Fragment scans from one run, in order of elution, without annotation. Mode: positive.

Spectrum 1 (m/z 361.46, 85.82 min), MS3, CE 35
    119.16;9
    130.97;27
    147.22;8
    185.20;12
    199.16;31
    203.21;67
    205.09;8
    229.28;10
    235.46;9
    241.51;15
    269.39;47
    280.02;37
    287.27;100
    317.73;9

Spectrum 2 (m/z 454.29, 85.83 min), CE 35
    275.33;8
    283.11;4
    293.34;10
    297.34;6
    311.19;8
    313.30;47
    325.20;6
    395.32;10
    436.27;100

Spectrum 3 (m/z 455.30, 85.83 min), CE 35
    241.22;22
    255.21;20
    269.12;23
    275.39;18
    283.18;28
    293.31;40
    297.14;20
    311.21;29
    314.35;32
    325.30;29
    339.32;26
    395.28;52
    436.31;54
    437.24;100

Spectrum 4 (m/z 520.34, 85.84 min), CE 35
    184.01;100
    185.11;19
    502.49;88
    503.48;96

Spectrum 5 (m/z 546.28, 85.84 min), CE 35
    269.33;7
    361.38;20
    441.22;34
    528.14;100

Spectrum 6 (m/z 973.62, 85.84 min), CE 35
    447.16;12
    453.44;7
    454.46;68
    481.11;26
    685.95;6
    693.52;16
    712.92;100
    791.42;13
    815.75;11
    893.31;32
    912.37;28

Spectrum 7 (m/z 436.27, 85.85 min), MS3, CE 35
    282.50;7
    338.51;5
    393.19;100

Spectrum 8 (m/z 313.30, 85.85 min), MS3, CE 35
    95.00;31
    96.97;6
    98.93;24
    108.96;41
    123.00;7
    125.14;8
    135.08;35
    136.90;37
    221.24;61
    237.65;14
    239.14;95
    257.35;100

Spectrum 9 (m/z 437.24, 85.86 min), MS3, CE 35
    165.88;58
    337.59;17
    394.30;100

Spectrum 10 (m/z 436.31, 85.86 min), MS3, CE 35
    392.95;100
    432.40;62

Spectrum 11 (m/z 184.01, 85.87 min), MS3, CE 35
    60.00;4
    85.92;100
    124.91;34
    166.09;4

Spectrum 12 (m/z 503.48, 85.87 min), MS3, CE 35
    443.45;17
    444.33;100

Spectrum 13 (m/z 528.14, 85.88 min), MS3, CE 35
    172.86;5
    269.28;22
    287.30;33
    441.26;100
    500.35;5
    510.57;4

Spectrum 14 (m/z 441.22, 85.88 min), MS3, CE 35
    185.46;7
    186.71;11
    269.12;21
    287.30;100
    423.31;4

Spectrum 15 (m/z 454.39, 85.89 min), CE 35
    241.18;6
    269.22;5
    275.30;6
    283.18;5
    293.40;11
    297.25;4
    311.24;6
    313.30;44
    325.36;4
    339.23;5
    393.10;6
    395.24;10
    436.20;100

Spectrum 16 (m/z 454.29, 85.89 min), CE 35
    269.08;7
    275.29;7
    283.30;5
    293.42;9
    297.24;7
    311.36;9
    313.34;44
    325.20;4
    393.24;4
    395.31;8
    436.29;100

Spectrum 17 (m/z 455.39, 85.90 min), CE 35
    181.26;10
    255.18;18
    269.09;16
    275.38;19
    283.26;24
    293.33;31
    297.18;30
    311.16;34
    314.44;30
    325.25;23
    339.32;17
    395.25;26
    436.70;16
    437.31;100

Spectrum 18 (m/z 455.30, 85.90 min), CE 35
    167.14;13
    241.07;20
    255.15;23
    269.20;21
    275.31;40
    283.22;30
    293.30;34
    297.30;33
    311.29;29
    314.48;27
    325.25;13
    395.26;55
    436.47;31
    437.19;100

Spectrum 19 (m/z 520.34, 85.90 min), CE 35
    183.96;87
    185.12;16
    502.45;100
    503.55;92

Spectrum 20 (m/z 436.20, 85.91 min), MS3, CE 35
    282.35;4
    361.51;12
    393.20;100

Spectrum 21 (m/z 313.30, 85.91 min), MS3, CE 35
    88.80;16
    94.70;6
    96.93;25
    99.05;11
    101.11;11
    123.06;17
    124.81;10
    181.03;15
    201.08;18
    215.17;6
    221.10;12
    239.06;7
    257.31;100

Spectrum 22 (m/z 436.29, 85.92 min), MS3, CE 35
    282.32;6
    338.57;8
    392.56;10
    393.28;100
    418.44;10

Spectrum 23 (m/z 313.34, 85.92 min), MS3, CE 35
    97.13;16
    98.78;12
    103.03;12
    117.28;43
    123.07;24
    136.92;65
    149.17;7
    209.87;11
    221.31;17
    239.21;100
    257.25;44
    298.11;43

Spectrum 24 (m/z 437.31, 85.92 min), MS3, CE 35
    283.29;30
    394.23;100

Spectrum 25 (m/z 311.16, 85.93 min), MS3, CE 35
    153.19;15
    191.18;71
    209.34;82
    212.91;34
    241.33;37
    275.02;100

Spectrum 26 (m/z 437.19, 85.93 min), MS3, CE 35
    283.26;8
    394.20;100

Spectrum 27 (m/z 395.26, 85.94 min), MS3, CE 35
    167.37;12
    241.28;54
    255.33;7
    293.27;56
    297.22;29
    311.23;100
    325.26;97
    339.07;40

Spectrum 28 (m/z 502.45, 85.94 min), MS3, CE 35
    443.37;100
    444.41;40

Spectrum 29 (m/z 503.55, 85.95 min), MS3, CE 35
    443.29;8
    444.27;100

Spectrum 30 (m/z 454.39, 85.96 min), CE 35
    255.18;9
    269.23;8
    275.31;6
    283.19;13
    293.27;14
    297.22;5
    311.20;7
    313.42;49
    325.33;5
    339.07;8
    395.26;17
    435.70;9
    436.31;100

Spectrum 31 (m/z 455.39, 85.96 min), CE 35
    241.12;17
    255.16;19
    269.18;28
    275.28;16
    283.20;20
    293.38;48
    297.19;23
    311.27;31
    314.30;24
    325.15;26
    339.30;18
    395.37;56
    396.36;13
    437.21;100

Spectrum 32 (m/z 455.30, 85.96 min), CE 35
    255.17;23
    269.17;32
    275.33;31
    283.18;19
    293.26;53
    294.34;16
    297.22;28
    311.18;45
    314.38;28
    325.23;40
    339.27;17
    395.24;42
    436.19;39
    437.26;100

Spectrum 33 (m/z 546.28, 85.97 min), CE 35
    269.38;5
    287.39;7
    361.30;28
    441.27;33
    528.12;100

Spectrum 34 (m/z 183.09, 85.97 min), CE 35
    128.91;11
    146.84;50
    164.99;100

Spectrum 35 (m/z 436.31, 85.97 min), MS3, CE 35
    338.00;6
    393.26;100
    418.66;11

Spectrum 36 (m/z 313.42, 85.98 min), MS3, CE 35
    111.02;20
    136.61;6
    139.21;16
    151.32;7
    155.12;5
    164.98;4
    219.28;7
    221.04;15
    239.06;28
    257.23;100

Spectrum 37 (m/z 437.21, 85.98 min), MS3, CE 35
    229.43;17
    283.50;8
    353.25;13
    394.21;100
    419.61;5

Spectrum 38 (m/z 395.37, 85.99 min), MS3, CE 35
    255.08;13
    269.38;43
    275.33;7
    283.34;16
    297.24;100
    311.31;13
    325.01;44

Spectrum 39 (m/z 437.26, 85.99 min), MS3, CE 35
    210.36;7
    283.17;17
    328.59;15
    394.29;100

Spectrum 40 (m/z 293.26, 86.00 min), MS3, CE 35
    97.01;24
    111.06;9
    122.81;7
    124.69;10
    135.09;38
    165.37;13
    267.76;17
    275.19;100

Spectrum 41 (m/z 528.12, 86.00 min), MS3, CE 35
    177.46;8
    189.06;9
    191.12;5
    199.00;8
    203.34;5
    222.19;5
    245.66;6
    259.24;5
    269.40;10
    285.09;14
    287.23;43
    357.25;6
    374.48;14
    441.36;100

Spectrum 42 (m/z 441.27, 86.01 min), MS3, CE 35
    161.00;4
    163.05;4
    175.19;7
    189.06;5
    201.21;8
    259.37;4
    269.31;41
    287.30;100
    345.20;8
    357.43;4
    371.38;9
    385.39;7

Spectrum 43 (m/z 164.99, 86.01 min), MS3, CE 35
    128.90;34
    146.95;100

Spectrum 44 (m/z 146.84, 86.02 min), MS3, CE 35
    68.93;100
    111.06;8
    129.00;18

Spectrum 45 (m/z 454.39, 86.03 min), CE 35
    255.26;7
    269.11;11
    275.36;10
    283.20;11
    293.36;11
    297.30;9
    311.30;9
    313.35;42
    325.29;8
    339.16;6
    393.10;4
    395.32;13
    436.25;100

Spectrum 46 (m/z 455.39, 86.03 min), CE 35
    227.19;19
    241.17;18
    255.14;20
    269.15;25
    275.38;30
    283.21;28
    293.25;26
    294.32;17
    297.19;18
    311.25;33
    314.36;25
    325.27;25
    395.30;35
    437.23;100

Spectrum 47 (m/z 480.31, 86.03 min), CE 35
    339.37;100
    462.32;6

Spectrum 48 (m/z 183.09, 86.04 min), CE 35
    128.88;9
    146.93;43
    164.97;100

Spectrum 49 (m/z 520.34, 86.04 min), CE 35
    184.00;62
    185.10;28
    186.14;8
    337.17;5
    503.43;91
    504.47;100

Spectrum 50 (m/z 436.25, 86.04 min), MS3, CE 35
    393.18;100
    400.24;6
    418.54;10

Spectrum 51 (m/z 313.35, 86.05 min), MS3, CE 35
    102.80;8
    109.14;22
    110.86;12
    123.13;10
    124.81;28
    139.00;24
    149.22;22
    238.98;37
    257.27;100
    295.30;7

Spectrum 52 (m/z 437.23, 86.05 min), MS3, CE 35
    240.53;8
    393.71;40
    394.36;100

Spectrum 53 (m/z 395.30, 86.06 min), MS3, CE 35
    180.83;20
    191.12;19
    218.00;10
    275.46;56
    293.22;12
    311.30;100
    325.44;43
    339.26;62

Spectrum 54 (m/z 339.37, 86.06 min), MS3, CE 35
    108.82;7
    110.76;18
    121.02;35
    122.92;7
    135.01;59
    139.04;9
    149.03;27
    151.19;9
    163.08;30
    177.17;10
    195.05;7
    247.33;100
    265.30;90
    321.62;8

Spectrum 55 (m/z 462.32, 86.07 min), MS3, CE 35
    154.85;11
    196.22;20
    265.39;13
    419.41;100
    426.82;16
    444.20;27

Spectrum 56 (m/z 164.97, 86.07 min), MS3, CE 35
    128.96;28
    146.97;100

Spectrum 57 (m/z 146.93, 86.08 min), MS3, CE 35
    68.86;100
    100.53;6
    110.86;21
    128.65;44

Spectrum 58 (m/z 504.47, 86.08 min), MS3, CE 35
    164.13;5
    167.14;12
    183.14;8
    223.06;11
    245.33;10
    260.07;4
    263.15;30
    309.63;6
    408.31;8
    417.40;11
    443.54;16
    444.49;12
    445.41;100
    486.79;7

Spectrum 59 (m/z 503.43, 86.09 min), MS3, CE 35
    163.17;8
    164.02;4
    238.00;4
    390.73;9
    443.57;8
    444.40;28
    445.38;100
    494.22;4

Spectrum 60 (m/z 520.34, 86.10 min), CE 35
    184.06;69
    502.49;100

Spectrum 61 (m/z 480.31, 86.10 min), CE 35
    339.38;100
    462.23;5

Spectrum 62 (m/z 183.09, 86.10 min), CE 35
    128.89;8
    146.86;47
    165.00;100

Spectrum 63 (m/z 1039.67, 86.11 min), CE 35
    502.49;29
    520.35;100
    703.29;21
    866.78;5

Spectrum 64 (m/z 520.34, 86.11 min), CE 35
    184.10;52
    185.13;25
    186.07;10
    337.29;9
    503.85;37
    504.47;100

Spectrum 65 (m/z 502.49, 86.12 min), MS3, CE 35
    443.35;100

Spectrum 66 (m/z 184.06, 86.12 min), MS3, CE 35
    60.00;8
    85.99;100
    125.01;38
    166.07;7

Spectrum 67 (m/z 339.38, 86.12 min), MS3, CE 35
    107.11;13
    108.89;26
    121.07;25
    135.09;34
    139.07;19
    148.93;31
    151.13;27
    153.19;11
    160.94;11
    163.15;28
    165.14;26
    167.11;18
    247.30;100
    265.29;86

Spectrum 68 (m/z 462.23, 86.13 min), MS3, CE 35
    208.87;26
    265.11;26
    364.30;31
    419.24;100

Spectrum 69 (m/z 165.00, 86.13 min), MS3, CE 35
    128.98;24
    146.83;100

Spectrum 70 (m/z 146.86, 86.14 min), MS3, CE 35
    68.96;100
    80.85;14
    83.04;6
    110.79;25
    129.10;34

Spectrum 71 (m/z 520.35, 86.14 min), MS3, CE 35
    184.06;51
    502.55;100

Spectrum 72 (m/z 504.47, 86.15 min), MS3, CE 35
    156.66;5
    182.01;5
    245.29;22
    263.22;12
    291.35;10
    379.26;5
    417.30;28
    444.15;12
    445.48;100

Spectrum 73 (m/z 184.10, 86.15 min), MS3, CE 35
    60.04;6
    86.04;96
    124.97;100

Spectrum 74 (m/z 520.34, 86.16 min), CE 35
    183.99;71
    502.49;100

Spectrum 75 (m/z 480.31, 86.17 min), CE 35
    339.37;100
    462.29;5

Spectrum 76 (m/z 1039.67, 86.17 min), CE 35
    502.48;16
    520.32;100
    703.50;12

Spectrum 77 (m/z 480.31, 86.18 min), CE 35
    339.38;21
    340.32;100
    463.39;7

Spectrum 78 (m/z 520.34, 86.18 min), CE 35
    184.07;60
    185.03;19
    185.97;12
    337.28;10
    503.57;54
    504.52;100

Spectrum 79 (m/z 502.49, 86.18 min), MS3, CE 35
    443.35;100

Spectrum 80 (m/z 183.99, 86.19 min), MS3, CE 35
    59.97;10
    86.02;100
    124.91;35
    166.19;7

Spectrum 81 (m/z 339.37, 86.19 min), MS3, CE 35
    109.03;11
    121.01;26
    122.96;8
    135.10;42
    149.16;12
    151.00;11
    163.07;15
    165.22;6
    181.10;7
    191.25;12
    209.16;6
    247.18;49
    265.37;100
    291.50;7

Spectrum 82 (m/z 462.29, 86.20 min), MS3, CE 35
    265.36;23
    279.16;6
    308.74;18
    319.30;14
    349.25;5
    419.35;100
    444.48;4

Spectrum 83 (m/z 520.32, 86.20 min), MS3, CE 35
    184.07;100
    502.50;74

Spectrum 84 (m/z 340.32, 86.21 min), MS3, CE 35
    108.85;16
    121.03;15
    135.06;11
    136.94;9
    149.03;20
    150.18;16
    164.03;24
    165.07;8
    178.13;7
    192.29;7
    247.46;9
    248.32;47
    265.34;6
    266.41;100

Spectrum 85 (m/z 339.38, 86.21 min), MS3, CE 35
    96.30;62
    105.08;22
    106.90;40
    109.30;21
    121.15;55
    123.03;25
    135.15;30
    149.15;34
    153.19;45
    163.06;78
    165.11;39
    209.35;18
    247.42;62
    265.25;100

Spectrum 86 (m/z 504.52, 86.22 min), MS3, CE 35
    183.01;4
    194.03;8
    245.23;14
    263.32;35
    309.47;7
    417.27;20
    440.33;6
    444.24;20
    445.39;100

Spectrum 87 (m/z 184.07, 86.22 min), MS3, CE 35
    59.75;6
    86.00;100
    118.47;8
    124.99;56
    165.92;22

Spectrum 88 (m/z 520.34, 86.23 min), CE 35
    184.08;80
    502.46;100

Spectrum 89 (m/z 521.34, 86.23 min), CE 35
    183.97;86
    184.99;5
    502.42;100
    503.47;51

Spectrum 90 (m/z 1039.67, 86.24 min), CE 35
    502.49;44
    520.49;100
    534.39;9
    703.27;22
    980.43;6

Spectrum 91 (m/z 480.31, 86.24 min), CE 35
    339.50;29
    340.35;100
    463.23;8

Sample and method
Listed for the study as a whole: food metagenome, blank sample
MS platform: LTQ-FT (Thermo Fisher Scientific)
Run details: organism: food metagenome; food: Pork hum
Dataset: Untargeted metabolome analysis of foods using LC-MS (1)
